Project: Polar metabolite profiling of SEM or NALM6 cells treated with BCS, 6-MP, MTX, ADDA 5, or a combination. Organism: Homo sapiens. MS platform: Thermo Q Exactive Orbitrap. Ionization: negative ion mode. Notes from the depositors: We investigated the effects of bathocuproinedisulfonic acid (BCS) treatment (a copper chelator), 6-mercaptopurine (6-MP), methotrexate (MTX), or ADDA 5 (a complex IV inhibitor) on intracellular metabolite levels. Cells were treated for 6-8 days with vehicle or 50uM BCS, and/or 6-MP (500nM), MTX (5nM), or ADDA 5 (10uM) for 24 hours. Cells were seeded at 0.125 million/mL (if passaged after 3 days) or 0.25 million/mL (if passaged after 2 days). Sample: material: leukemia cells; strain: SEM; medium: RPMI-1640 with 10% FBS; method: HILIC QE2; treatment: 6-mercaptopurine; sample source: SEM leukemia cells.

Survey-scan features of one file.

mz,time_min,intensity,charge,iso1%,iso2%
338.092,9.50,2.7e5,-,-,-
505.065,9.50,2.7e5,-,-,-
236.998,9.50,2.2e5,-,-,-
365.036,9.50,2.1e5,-,-,-
395.084,9.50,2.0e5,-,-,-
245.039,9.50,2.0e5,-,-,-
513.121,9.50,1.8e5,-,-,-
377.084,9.50,1.8e5,-,-,-
465.070,9.50,1.7e5,-,-,-
289.029,9.50,1.7e5,-,-,-
408.078,9.50,1.7e5,-,-,-
332.076,9.53,6.7e5,-,-,-
249.062,9.53,6.6e5,-,-,-
153.068,9.53,4.0e5,-,-,-
477.069,9.53,3.7e5,-,-,-
468.100,9.53,3.3e5,-,-,-
259.057,9.53,3.0e5,-,-,-
295.067,9.53,2.9e5,-,-,-
281.051,9.53,1.8e5,-,-,-
392.052,9.55,6.7e5,-,-,-
248.042,9.55,1.8e5,-,-,-
71.014,9.55,1.5e6,-,-,-
175.041,9.55,8.8e5,-,-,-
338.073,9.55,4.5e5,-,-,-
327.034,9.55,4.1e5,-,-,-
125.026,9.55,3.5e5,-,-,-
535.027,9.55,2.9e5,-,-,-
389.034,9.55,2.8e5,-,-,-
393.068,9.55,2.4e5,-,-,-
248.050,9.55,2.3e5,-,-,-
333.047,9.55,1.9e5,-,-,-
346.062,9.55,1.8e5,-,-,-
288.084,9.55,1.8e5,-,-,-
122.026,9.55,1.8e5,-,-,-
573.032,9.58,9.8e5,1,33,-
344.060,9.58,5.2e5,-,-,-
317.033,9.58,3.5e5,-,-,-
251.041,9.58,2.7e5,-,-,-
410.103,9.58,2.6e5,-,-,-
337.042,9.58,2.3e5,-,-,-
362.110,9.58,2.3e5,-,-,-
321.083,9.58,1.9e5,-,-,-
278.052,9.58,1.9e5,-,-,-
233.031,9.58,1.7e5,-,-,-
331.048,9.58,1.7e5,-,-,-
534.123,9.60,1.1e6,1,20,4
290.991,9.60,7.1e5,1,16,-
74.025,9.60,8.0e5,-,-,-
319.079,9.60,5.5e5,1,17,-
262.057,9.60,4.1e5,-,-,-
155.001,9.60,4.1e5,-,-,-
287.041,9.60,3.9e5,1,18,-
358.091,9.60,3.6e5,-,-,-
551.121,9.60,2.6e5,-,-,-
332.063,9.60,2.4e5,-,-,-
408.060,9.60,2.2e5,-,-,-
232.047,9.60,1.9e5,-,-,-
505.144,9.60,1.8e5,-,-,-
152.061,9.63,1.6e6,-,-,-
104.036,9.63,8.4e5,-,-,-
112.990,9.63,6.8e5,-,-,-
147.044,9.63,5.1e5,-,-,-
276.073,9.63,4.3e5,-,-,-
353.009,9.63,4.2e5,-,-,-
315.081,9.63,3.6e5,-,-,-
398.003,9.63,3.3e5,-,-,-
324.066,9.63,3.1e5,1,36,-
191.012,9.63,2.3e5,-,-,-
568.130,9.63,2.2e5,-,-,-
756.102,9.63,2.0e5,-,-,-
362.993,9.63,1.9e5,-,-,-
189.042,9.63,1.9e5,-,-,-
151.005,9.63,1.9e5,-,-,-
168.029,9.65,1.1e6,-,-,-
550.118,9.65,8.2e5,-,-,-
589.026,9.65,6.7e5,1,25,4
329.112,9.65,6.3e5,-,-,-
154.016,9.65,4.4e5,-,-,-
208.047,9.65,3.7e5,-,-,-
171.031,9.65,2.9e5,-,-,-
160.026,9.65,2.8e5,-,-,-
138.987,9.65,2.4e5,-,-,-
322.050,9.65,1.9e5,-,-,-
118.016,9.65,1.9e5,-,-,-
162.042,9.65,1.9e5,-,-,-
717.192,9.65,1.8e5,-,-,-
396.999,9.67,1.9e6,-,-,-
214.049,9.67,1.1e6,-,-,-
262.018,9.67,5.2e5,-,-,-
146.042,9.67,5.2e5,-,-,-
405.068,9.67,4.4e5,1,15,-
580.065,9.67,3.2e5,1,27,-
152.013,9.67,3.1e5,-,-,-
108.043,9.67,3.0e5,-,-,-
146.002,9.67,2.4e5,-,-,-
172.027,9.67,2.0e5,-,-,-
909.220,9.67,1.9e5,-,-,-
175.001,9.67,1.7e5,-,-,-
323.062,9.70,2.1e6,-,-,-
169.993,9.70,1.5e6,-,-,-
168.044,9.70,1.2e6,-,-,-
136.042,9.70,2.6e5,-,-,-
185.970,9.70,2.6e5,-,-,-
95.962,9.70,2.2e5,-,-,-
102.028,9.70,2.1e5,-,-,-
427.055,9.72,9.7e5,1,16,-
307.989,9.72,4.1e5,-,-,-
308.982,9.72,3.0e5,-,-,-
397.964,9.72,2.5e5,-,-,-
260.993,9.72,2.4e5,-,-,-
381.049,9.72,2.3e5,-,-,-
426.058,9.72,2.3e5,-,-,-
276.988,9.72,2.2e5,-,-,-
244.059,9.72,2.1e6,1,11,-
78.959,9.72,1.2e6,-,-,-
294.083,9.72,1.0e6,-,-,-
122.987,9.72,4.9e5,-,-,-
134.049,9.72,3.6e5,-,-,-
311.015,9.72,2.5e5,-,-,-
190.073,9.72,2.3e5,-,-,-
165.021,9.72,2.3e5,-,-,-
140.967,9.72,1.9e5,-,-,-
221.031,9.72,1.7e5,-,-,-
135.031,9.75,2.3e6,-,-,-
175.018,9.75,1.3e6,-,-,-
163.053,9.75,3.2e5,-,-,-
166.056,9.75,2.0e5,-,-,-
218.036,9.75,1.7e5,-,-,-
75.009,9.77,1.2e6,-,-,-
130.052,9.77,6.6e5,-,-,-
156.031,9.77,2.4e5,-,-,-
201.053,9.77,2.2e5,-,-,-
211.073,9.77,2.0e5,-,-,-
137.042,9.80,1.3e6,-,-,-
262.076,9.80,3.5e5,-,-,-
225.052,9.80,3.4e5,-,-,-
300.049,9.80,2.9e5,-,-,-
339.960,9.82,1.8e6,1,13,-
335.063,9.82,9.3e5,-,-,-
118.052,9.82,7.5e5,-,-,-
181.063,9.82,6.0e5,-,-,-
88.040,9.82,4.7e5,-,-,-
263.041,9.82,3.7e5,-,-,-
363.058,9.82,2.3e5,-,-,-
361.023,9.82,1.8e5,-,-,-
327.047,9.84,9.8e5,-,-,-
686.125,9.84,6.9e5,1,25,11
248.969,9.84,2.0e5,-,-,-
320.063,9.84,2.0e6,1,17,-
114.021,9.84,6.0e5,-,-,-
175.087,9.84,5.5e5,-,-,-
123.058,9.84,5.2e5,-,-,-
150.045,9.84,5.1e5,-,-,-
251.024,9.84,3.8e5,-,-,-
144.032,9.84,2.5e5,-,-,-
153.068,9.84,2.5e5,-,-,-
200.987,9.84,1.9e5,-,-,-
199.171,9.84,1.8e5,-,-,-
614.146,9.84,1.7e5,-,-,-
197.058,9.87,3.1e5,-,-,-
286.050,9.87,2.7e5,-,-,-
437.083,9.89,4.0e5,1,22,-
124.000,9.89,1.8e6,-,-,-
525.037,9.89,3.0e5,-,-,-
151.995,9.89,2.5e5,-,-,-
273.073,9.89,2.3e5,-,-,-
558.066,9.89,2.0e5,1,13,-
318.047,9.89,1.8e5,-,-,-
347.039,9.91,3.9e5,-,-,-
259.057,9.92,8.6e5,1,11,-
247.094,9.92,8.5e5,1,16,-
126.021,9.92,3.9e5,-,-,-
979.135,9.92,3.2e5,-,-,-
179.047,9.92,3.0e5,-,-,-
108.005,9.92,3.0e5,-,-,-
197.978,9.92,2.9e5,-,-,-
675.072,9.92,2.6e5,1,22,-
172.063,9.92,2.4e5,-,-,-
152.037,9.92,2.1e5,-,-,-
122.992,9.92,2.1e5,-,-,-
226.084,9.92,1.9e5,-,-,-
151.053,9.94,6.2e5,-,-,-
374.085,9.94,3.8e5,-,-,-
142.052,9.94,2.8e5,-,-,-
359.062,9.94,2.5e5,-,-,-
432.081,9.96,1.7e6,1,11,5
291.084,9.96,1.3e6,1,12,-
124.042,9.97,4.0e5,-,-,-
433.072,9.97,3.5e5,1,26,-
414.070,9.97,3.3e5,-,-,-
212.057,9.97,3.0e5,-,-,-
175.037,9.97,2.5e5,-,-,-
191.011,9.97,2.0e5,-,-,-
363.034,9.99,6.4e5,1,11,-
189.053,9.99,8.3e5,-,-,-
193.063,9.99,5.9e5,-,-,-
336.105,9.99,4.9e5,1,7,-
199.026,9.99,4.5e5,-,-,-
72.993,9.99,4.3e5,-,-,-
196.062,9.99,4.2e5,-,-,-
